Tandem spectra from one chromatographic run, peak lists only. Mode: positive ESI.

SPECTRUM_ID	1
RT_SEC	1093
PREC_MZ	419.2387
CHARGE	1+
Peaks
85.1160 149
149.0941 121
261.1461 93
275.1208 660
289.2693 100
293.1196 318
331.2614 109
359.2585 248
361.2608 192
363.2242 165
377.2655 133
383.3277 134
401.3220 999
402.3189 256
$$$$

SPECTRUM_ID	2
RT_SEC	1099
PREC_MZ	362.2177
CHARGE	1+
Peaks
97.1174 157
99.0137 184
101.0944 103
111.1333 66
113.0714 140
123.1461 106
157.0628 126
215.0789 82
260.0581 53
285.2602 54
302.2091 136
327.1627 80
344.2253 294
345.1776 999
$$$$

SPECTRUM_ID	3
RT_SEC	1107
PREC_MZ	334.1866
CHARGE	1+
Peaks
99.0746 123
111.1247 111
115.0340 170
141.1051 136
157.1300 101
167.2063 108
169.1920 141
171.1891 203
215.1543 226
274.2289 177
299.1926 103
306.2271 120
316.2071 701
317.1106 999
$$$$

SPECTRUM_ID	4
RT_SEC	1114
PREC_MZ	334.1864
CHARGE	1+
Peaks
113.0876 258
115.1453 145
123.1385 135
157.0753 236
167.1426 174
169.1293 194
171.1980 189
215.2130 139
241.2090 116
274.2768 155
288.3017 124
298.2512 95
299.2647 112
317.2936 999
$$$$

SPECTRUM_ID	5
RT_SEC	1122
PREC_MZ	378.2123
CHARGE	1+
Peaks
97.1070 338
99.0583 638
111.0882 251
113.1121 299
115.0933 371
141.0078 298
142.0271 224
157.1400 268
197.1530 143
248.1171 414
318.2974 182
343.2441 340
360.3618 999
361.1684 856
$$$$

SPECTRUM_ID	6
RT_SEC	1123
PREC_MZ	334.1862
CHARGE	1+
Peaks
99.1283 227
101.0310 201
113.1424 166
115.1519 167
148.9881 127
157.0680 214
167.0674 145
169.0841 280
171.1196 180
204.0997 173
215.2017 214
299.3200 204
316.3238 581
317.2226 999
$$$$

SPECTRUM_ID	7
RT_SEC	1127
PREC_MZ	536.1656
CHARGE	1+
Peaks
147.0659 123
149.0451 477
167.0556 63
221.0848 137
223.0639 107
225.0434 34
239.0952 43
281.0514 999
299.0621 725
326.9663 122
341.0184 160
344.9769 187
359.0290 116
415.0372 531
$$$$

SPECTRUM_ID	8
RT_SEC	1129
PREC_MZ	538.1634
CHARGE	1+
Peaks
147.0659 230
149.0450 791
281.0514 823
282.0512 408
283.0485 999
299.0620 593
300.0627 267
301.0591 700
322.9138 221
346.9743 220
360.8396 323
417.0352 874
419.8531 850
478.8662 807
$$$$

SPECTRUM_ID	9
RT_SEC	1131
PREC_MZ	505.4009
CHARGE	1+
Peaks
281.1144 240
282.1044 197
283.1314 354
301.1353 119
343.1070 80
417.1278 411
443.4036 92
445.3010 313
447.2419 233
469.4050 127
470.3252 84
487.2823 999
488.2439 506
496.5888 88
$$$$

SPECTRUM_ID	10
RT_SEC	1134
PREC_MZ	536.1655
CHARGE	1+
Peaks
147.0658 129
149.0450 451
167.0556 57
221.0846 120
223.0638 110
281.0512 999
299.0620 711
326.9659 131
341.0179 145
344.9768 158
359.0290 115
415.0369 500
417.8568 71
476.8698 60
$$$$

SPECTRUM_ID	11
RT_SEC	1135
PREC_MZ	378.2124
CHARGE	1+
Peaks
97.1140 323
99.0870 529
101.1177 257
113.0748 346
115.0165 334
123.1609 175
141.0618 245
157.1195 358
248.1460 412
318.2330 286
319.2816 164
343.0971 157
360.2483 999
361.2131 651
$$$$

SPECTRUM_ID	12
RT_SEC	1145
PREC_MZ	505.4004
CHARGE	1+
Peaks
331.1764 80
335.1740 87
375.1394 106
417.3326 145
443.3097 115
445.2953 328
447.2747 154
459.4124 117
461.3206 108
469.4047 111
470.3214 119
487.3276 999
488.2288 518
497.0538 151
$$$$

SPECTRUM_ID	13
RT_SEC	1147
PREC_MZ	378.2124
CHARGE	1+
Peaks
99.0272 537
111.1145 203
113.1035 305
115.1056 392
141.1715 169
157.1577 344
248.2363 271
290.2329 118
318.2449 169
334.1328 122
342.2457 140
343.2595 178
360.3359 999
361.1802 811
$$$$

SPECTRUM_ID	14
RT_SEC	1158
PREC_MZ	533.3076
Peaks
343.2079 109
403.2253 183
445.3433 176
459.3059 94
473.1492 332
474.1012 83
475.2736 292
487.3260 139
497.4839 116
498.4002 90
514.5135 107
515.4215 999
516.3224 402
524.9084 771
$$$$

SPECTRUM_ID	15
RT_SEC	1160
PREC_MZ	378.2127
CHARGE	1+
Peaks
95.0760 126
97.0501 290
99.1234 461
113.1014 285
115.1325 281
123.0928 283
141.1322 204
157.0913 340
196.1770 107
248.1318 249
318.1656 324
343.1079 268
360.2533 822
361.1751 999
$$$$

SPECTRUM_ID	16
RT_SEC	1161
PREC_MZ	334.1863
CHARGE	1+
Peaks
97.0779 355
99.0950 137
101.1351 281
111.0849 218
113.1220 187
115.0715 138
157.1133 200
167.1188 183
171.1439 194
215.2488 291
274.1512 186
276.2111 127
316.2628 749
317.2587 999
$$$$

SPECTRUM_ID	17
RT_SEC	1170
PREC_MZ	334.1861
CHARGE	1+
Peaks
97.0498 282
99.1006 249
101.0739 406
109.1299 205
113.1009 235
123.1570 165
157.1749 235
167.1489 245
169.1423 281
171.1248 234
215.1858 251
299.2263 171
316.2451 818
317.2327 999
$$$$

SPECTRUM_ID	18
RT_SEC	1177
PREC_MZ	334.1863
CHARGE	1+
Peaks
98.9712 164
101.1288 244
109.0970 116
111.1235 157
113.1022 187
115.1263 177
157.0845 121
167.0591 162
171.1026 161
215.1148 177
274.2572 146
299.2217 136
316.1749 999
317.1700 882
$$$$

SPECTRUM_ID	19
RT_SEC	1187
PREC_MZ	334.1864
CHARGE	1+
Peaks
97.0617 219
99.0834 175
101.0956 232
113.0642 158
115.0892 270
123.1583 184
157.1702 218
169.1361 247
171.1406 201
243.0722 164
274.1079 138
299.1283 172
316.2394 646
317.0974 999
$$$$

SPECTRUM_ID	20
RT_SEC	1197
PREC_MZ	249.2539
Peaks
118.1210 264
123.1159 18
132.1314 999
137.1701 20
161.1229 26
187.2121 35
189.1494 37
191.0995 24
203.2583 40
205.1436 20
207.2130 38
221.2226 33
231.1526 220
232.2415 18
$$$$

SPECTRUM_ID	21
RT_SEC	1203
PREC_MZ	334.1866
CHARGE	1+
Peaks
97.0523 330
99.0703 170
101.0737 319
115.0673 318
149.0759 225
167.0601 209
169.0682 325
171.0811 244
215.1714 300
274.1876 312
288.2549 187
298.8473 303
316.2082 896
317.2395 999
$$$$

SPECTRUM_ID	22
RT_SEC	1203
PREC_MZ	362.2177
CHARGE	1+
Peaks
99.0779 102
100.9990 85
111.1155 57
113.0680 133
115.1503 48
123.0958 55
157.1557 77
181.0729 58
260.2226 48
302.1226 64
326.3562 70
327.2058 97
344.2714 311
345.1767 999
$$$$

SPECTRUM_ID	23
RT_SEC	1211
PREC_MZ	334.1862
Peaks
97.0894 214
101.1400 308
113.1184 223
115.1210 235
141.1244 146
157.1526 177
167.1374 150
169.2072 206
171.0462 240
215.2557 192
274.2207 237
299.2533 172
316.2221 495
317.2470 999
$$$$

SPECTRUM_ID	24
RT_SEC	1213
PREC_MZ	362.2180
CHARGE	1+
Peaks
97.0572 121
99.0713 139
101.1310 151
113.0175 153
115.1234 93
123.1105 59
157.0873 131
236.0110 67
295.1733 68
302.1596 129
326.3482 90
327.1951 115
344.2716 355
345.1462 999
$$$$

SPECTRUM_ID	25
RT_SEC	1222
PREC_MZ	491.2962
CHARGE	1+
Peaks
377.2177 57
391.4227 90
403.3511 164
417.3044 63
431.2577 279
432.3476 61
433.3560 118
445.4278 80
447.4271 94
455.3839 108
456.2951 59
473.4025 999
474.2894 333
483.0958 76
$$$$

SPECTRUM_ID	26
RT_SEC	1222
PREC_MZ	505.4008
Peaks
375.2241 99
391.3595 68
405.1909 72
417.3910 159
443.2437 77
445.2607 269
447.3188 161
461.4162 121
469.2797 174
470.2579 91
486.7723 104
487.4917 999
488.3487 340
496.8899 130
$$$$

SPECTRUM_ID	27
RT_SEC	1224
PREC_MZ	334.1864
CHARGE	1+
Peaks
97.0560 451
99.1192 255
109.1417 156
113.1414 202
115.1356 250
149.1424 207
157.1371 308
169.1540 237
171.1794 365
215.2055 222
298.2115 197
299.2499 234
316.1986 864
317.2666 999
$$$$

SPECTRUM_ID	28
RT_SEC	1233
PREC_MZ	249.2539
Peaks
118.1387 274
123.0982 28
132.1228 999
133.1299 17
149.1979 12
163.1638 11
187.2212 27
189.0230 46
191.1311 31
203.2156 38
205.1632 13
207.1722 29
221.1137 18
231.1747 214
$$$$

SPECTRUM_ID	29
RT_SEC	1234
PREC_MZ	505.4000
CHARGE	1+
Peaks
375.3723 58
377.1331 57
391.2259 71
405.3763 55
417.4022 110
431.3254 72
445.1720 263
447.2740 216
459.2355 70
461.3314 67
469.3557 103
487.3739 999
488.3677 310
496.8129 94
$$$$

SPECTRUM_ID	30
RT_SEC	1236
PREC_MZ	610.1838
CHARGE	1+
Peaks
147.0659 39
149.0451 145
221.0847 312
239.0952 95
266.9995 102
281.0514 192
285.0099 224
299.0621 142
326.9656 25
344.9772 37
355.0705 999
400.9852 152
415.0370 102
418.9959 45
$$$$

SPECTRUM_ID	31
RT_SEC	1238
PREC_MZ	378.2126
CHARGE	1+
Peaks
99.1086 543
111.1075 241
113.1067 257
115.0918 387
123.1471 191
141.1610 190
157.0481 419
248.1832 285
318.3366 152
320.1887 247
342.0658 154
343.2358 208
360.2673 999
361.2361 844
$$$$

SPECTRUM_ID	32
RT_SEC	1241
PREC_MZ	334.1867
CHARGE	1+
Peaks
97.0772 186
101.1158 269
109.0891 126
115.0724 241
149.1584 134
157.1432 164
167.0487 163
169.1663 244
171.1285 303
215.1414 168
274.0771 158
299.2145 164
316.2085 806
317.2422 999
$$$$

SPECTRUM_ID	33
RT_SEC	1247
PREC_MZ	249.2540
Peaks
118.1210 314
132.1408 999
161.1404 22
175.1953 14
185.1877 12
187.2374 21
189.1932 48
191.1905 36
203.1554 47
205.1586 17
207.1056 34
213.1899 12
221.2281 17
231.1425 217
$$$$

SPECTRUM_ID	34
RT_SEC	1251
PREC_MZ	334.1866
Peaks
97.0646 999
99.0438 889
101.0594 856
109.0644 402
113.0601 661
115.0752 897
127.0767 348
157.0853 351
169.0862 649
199.8951 303
215.1278 763
270.8973 308
274.1743 461
316.1964 424
$$$$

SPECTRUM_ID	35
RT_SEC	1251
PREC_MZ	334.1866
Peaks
97.0881 201
101.1211 442
109.1465 207
111.1259 187
113.0192 270
115.1171 181
149.0681 192
157.0562 208
171.0893 263
215.1821 295
274.2057 237
299.1680 191
316.2094 800
317.1864 999
$$$$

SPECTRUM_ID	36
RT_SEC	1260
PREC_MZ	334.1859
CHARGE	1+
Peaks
101.1286 209
109.0837 167
113.1280 116
115.1456 130
141.1465 124
149.0760 118
157.0802 127
169.1639 207
171.0690 251
215.1274 199
274.2509 189
299.2174 164
316.2193 536
317.1630 999
$$$$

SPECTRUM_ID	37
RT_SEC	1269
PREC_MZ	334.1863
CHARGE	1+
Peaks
97.1097 205
99.0795 156
101.1084 281
109.0126 131
111.1227 193
149.1320 130
155.0575 136
157.1114 197
171.1838 278
215.1280 255
274.1044 186
299.1505 310
316.1434 810
317.0881 999
$$$$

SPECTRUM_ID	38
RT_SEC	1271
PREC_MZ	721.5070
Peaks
283.3173 275
477.1765 141
517.1179 145
533.1116 178
589.3515 170
591.3197 494
633.3746 273
647.4405 143
661.4941 999
663.2888 294
685.2804 196
702.8807 459
703.6329 817
704.6069 227
$$$$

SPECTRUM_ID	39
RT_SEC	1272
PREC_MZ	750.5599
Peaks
283.2539 197
311.3362 136
466.2169 143
620.3525 196
662.4847 208
663.4887 999
665.3098 198
690.5305 383
691.7823 226
692.5718 157
715.6468 211
732.0042 222
732.6854 931
733.5781 489
$$$$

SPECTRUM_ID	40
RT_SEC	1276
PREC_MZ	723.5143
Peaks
479.3441 105
535.3812 103
591.2457 102
593.2974 353
608.4794 101
635.4502 95
649.5076 99
663.4184 999
664.4985 971
665.4705 148
704.6120 145
705.5290 561
706.5878 469
714.5039 176
$$$$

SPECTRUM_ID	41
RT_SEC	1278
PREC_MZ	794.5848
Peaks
283.3373 279
549.5145 353
653.6712 331
663.5368 334
664.4648 417
709.2263 289
734.6430 800
735.6349 506
736.6858 443
758.7180 330
759.5768 323
775.8568 325
776.6726 999
777.5213 929
$$$$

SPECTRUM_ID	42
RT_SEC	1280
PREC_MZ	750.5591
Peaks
619.5169 227
620.4833 333
663.5756 801
665.4698 326
689.8117 242
690.4530 420
692.3488 277
697.5506 238
706.1224 293
715.6353 478
724.0299 216
731.9502 193
732.6957 999
733.4696 645
$$$$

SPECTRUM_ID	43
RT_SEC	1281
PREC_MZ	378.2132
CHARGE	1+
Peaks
97.1121 464
99.0573 488
111.1522 236
113.0732 284
115.1248 463
123.1048 295
141.1667 284
157.1386 326
248.1500 289
318.3038 506
342.1614 161
343.1695 317
360.2609 999
361.2896 920
$$$$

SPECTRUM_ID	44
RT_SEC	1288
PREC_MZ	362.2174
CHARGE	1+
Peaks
97.0736 106
99.0682 148
101.1062 130
113.0849 122
132.1457 102
157.0688 110
299.1246 68
302.1891 124
303.2480 100
316.1031 65
326.3596 73
327.2227 102
344.4037 556
345.1876 999
$$$$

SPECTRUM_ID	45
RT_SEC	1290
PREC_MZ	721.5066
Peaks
283.3116 214
407.2618 173
477.3223 175
479.3398 221
575.4118 202
591.4078 590
633.4589 224
647.4444 203
661.4821 999
663.4933 440
694.6714 204
702.9044 515
703.6784 841
704.7173 525
$$$$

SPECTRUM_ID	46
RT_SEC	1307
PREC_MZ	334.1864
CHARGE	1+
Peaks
99.0410 151
101.0914 274
109.0449 181
111.1187 116
113.0784 100
149.1122 183
167.0038 193
169.0826 170
171.1524 130
215.1772 129
299.1888 167
306.2523 106
316.2745 659
317.2166 999
$$$$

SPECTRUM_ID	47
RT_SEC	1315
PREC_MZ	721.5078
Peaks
283.2795 229
465.3357 243
477.3296 237
575.4472 266
591.3021 460
607.3649 344
633.4751 411
647.3276 293
661.4323 999
663.4290 473
694.6678 573
703.1131 705
703.7845 899
704.6495 460
$$$$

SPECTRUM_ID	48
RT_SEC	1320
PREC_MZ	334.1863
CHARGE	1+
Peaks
97.1341 132
99.1250 110
101.0824 145
111.1112 161
113.1282 158
114.9921 172
157.1100 109
169.0984 162
171.0185 148
203.1526 96
215.1932 239
299.0022 153
316.2173 572
317.0907 999
$$$$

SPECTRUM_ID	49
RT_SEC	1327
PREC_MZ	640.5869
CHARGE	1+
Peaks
255.2154 142
283.2255 999
311.2888 180
358.3168 26
622.4847 16
623.4201 18
640.5800 666
$$$$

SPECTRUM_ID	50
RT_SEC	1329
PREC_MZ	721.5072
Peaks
477.2714 166
533.4569 154
535.3615 192
549.3669 161
591.2757 637
607.4061 247
633.3271 198
647.4320 276
661.3891 997
663.3690 261
694.7207 186
702.7750 331
703.5569 999
704.5907 365
$$$$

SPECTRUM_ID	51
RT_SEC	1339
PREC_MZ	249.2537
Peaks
118.1147 337
132.1129 999
137.0752 17
161.1836 18
187.2404 20
189.1816 31
191.1949 26
193.1684 20
203.1967 37
205.2109 16
207.1506 32
213.2102 18
231.1339 190
232.1345 19
$$$$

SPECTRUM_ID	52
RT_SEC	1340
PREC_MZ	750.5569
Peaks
508.5130 148
620.3757 209
663.6252 181
665.3312 170
676.4879 192
689.9036 379
690.5807 463
692.5018 334
705.6624 169
714.2250 166
715.1854 352
731.9316 234
732.6083 999
733.5732 560
$$$$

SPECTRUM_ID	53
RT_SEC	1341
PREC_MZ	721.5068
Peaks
90.9321 557
95.0853 882
109.1015 658
123.0425 654
198.0329 633
239.2392 999
283.2616 944
287.2319 570
364.9030 620
465.3649 818
493.6738 657
506.0667 640
580.5646 582
694.5908 652
$$$$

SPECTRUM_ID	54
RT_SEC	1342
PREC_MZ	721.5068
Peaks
465.3163 246
493.2134 160
533.2752 181
575.5118 169
591.3853 415
607.3762 179
633.3703 253
647.4416 211
661.3865 999
663.4303 326
694.6680 357
702.8945 216
703.5506 958
704.4863 193
$$$$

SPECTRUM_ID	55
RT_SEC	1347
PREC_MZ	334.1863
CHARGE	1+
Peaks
99.0757 117
101.0958 217
113.0767 145
141.1765 139
149.1185 155
167.1431 168
169.0906 214
171.1161 196
215.1781 269
274.2157 186
275.0611 110
298.1006 109
316.2593 903
317.2066 999
$$$$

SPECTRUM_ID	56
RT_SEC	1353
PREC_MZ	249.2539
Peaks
113.1405 12
118.1285 287
132.1214 999
175.1845 14
187.1760 19
189.1558 34
191.1635 19
193.2210 14
203.1666 33
205.0849 13
207.1222 27
213.2322 13
221.1814 24
231.1588 214
$$$$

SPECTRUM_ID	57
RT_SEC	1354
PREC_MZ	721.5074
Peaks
283.2759 204
465.3306 242
503.4659 198
533.3572 250
579.2780 184
591.3212 577
607.4109 213
660.8161 214
661.4772 999
663.3486 462
694.6461 500
702.9524 483
703.6237 933
704.6500 386
$$$$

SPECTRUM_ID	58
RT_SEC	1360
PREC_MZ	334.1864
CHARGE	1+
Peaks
97.0925 268
101.1279 264
111.1307 135
115.1549 170
123.1455 128
157.0525 152
167.1241 148
169.2189 147
171.1420 257
215.2023 257
274.2240 188
299.1699 325
316.2140 786
317.1099 999
$$$$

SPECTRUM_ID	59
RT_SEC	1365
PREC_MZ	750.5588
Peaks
283.1574 294
284.2110 165
663.5228 127
689.6279 365
690.5825 609
691.6219 148
692.3667 194
714.3999 169
715.5263 166
723.7063 278
731.7591 238
732.6517 999
733.5988 397
741.4022 134
$$$$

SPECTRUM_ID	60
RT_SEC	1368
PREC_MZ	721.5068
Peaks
465.4257 170
493.4483 172
533.4597 170
575.5291 196
591.3891 562
607.4139 228
661.4905 763
663.4119 308
685.3749 210
686.5945 181
694.7408 346
702.8113 291
703.5771 999
704.5604 368
$$$$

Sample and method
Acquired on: LTQ Velos ETD
Run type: blank
Method: LC-MS/MS lipidomics positive mode
Data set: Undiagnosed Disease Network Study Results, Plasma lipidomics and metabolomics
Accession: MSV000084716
